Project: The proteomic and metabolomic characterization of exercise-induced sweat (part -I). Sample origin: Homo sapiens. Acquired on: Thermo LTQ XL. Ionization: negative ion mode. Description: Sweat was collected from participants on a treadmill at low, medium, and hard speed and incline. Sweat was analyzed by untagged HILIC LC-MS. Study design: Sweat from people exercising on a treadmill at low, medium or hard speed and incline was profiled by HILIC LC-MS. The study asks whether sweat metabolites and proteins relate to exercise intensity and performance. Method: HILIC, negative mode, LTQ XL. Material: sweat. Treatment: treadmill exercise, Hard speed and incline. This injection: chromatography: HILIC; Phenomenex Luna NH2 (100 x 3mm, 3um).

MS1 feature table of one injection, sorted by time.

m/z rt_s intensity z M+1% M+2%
128.035 146 1.9e4 - - -
109.041 498 1.8e4 - - -
166.016 538 1.8e4 - - -
107.045 539 1.8e4 - - -
100.961 556 1.7e4 - - -
107.026 583 1.7e4 - - -
134.036 594 1.9e4 - - -
100.961 600 1.7e4 - - -
145.052 604 1.8e4 - - -
134.037 614 1.7e4 - - -
186.821 615 1.8e4 - - -
120.057 623 1.7e4 - - -
114.020 624 1.7e4 - - -
120.057 632 1.7e4 - - -
128.053 654 1.9e4 - - -
122.037 655 1.8e4 - - -
108.021 662 1.6e4 - - -
146.962 673 1.9e4 - - -
129.056 677 1.8e4 - - -
123.021 679 1.5e4 - - -
125.037 685 1.6e4 - - -
148.052 689 1.6e4 - - -
129.031 692 1.6e4 - - -
129.056 696 1.8e4 - - -
125.036 698 1.7e4 - - -
123.021 703 1.6e4 - - -
166.015 705 1.9e4 - - -
100.961 710 1.5e4 - - -
114.020 711 1.8e4 - - -
145.052 713 1.6e4 - - -
166.015 713 1.5e4 - - -
120.057 722 1.7e4 - - -
186.827 723 1.7e4 - - -
134.037 725 1.9e4 - - -
128.054 729 1.5e4 - - -
180.973 729 1.5e4 - - -
166.015 733 1.6e4 - - -
186.798 734 1.6e4 - - -
136.052 737 1.7e4 - - -
107.025 744 1.5e4 - - -
109.041 753 1.4e4 - - -
166.015 753 1.7e4 - - -
115.041 758 1.6e4 - - -
166.016 771 1.8e4 - - -
137.009 778 1.9e4 - - -
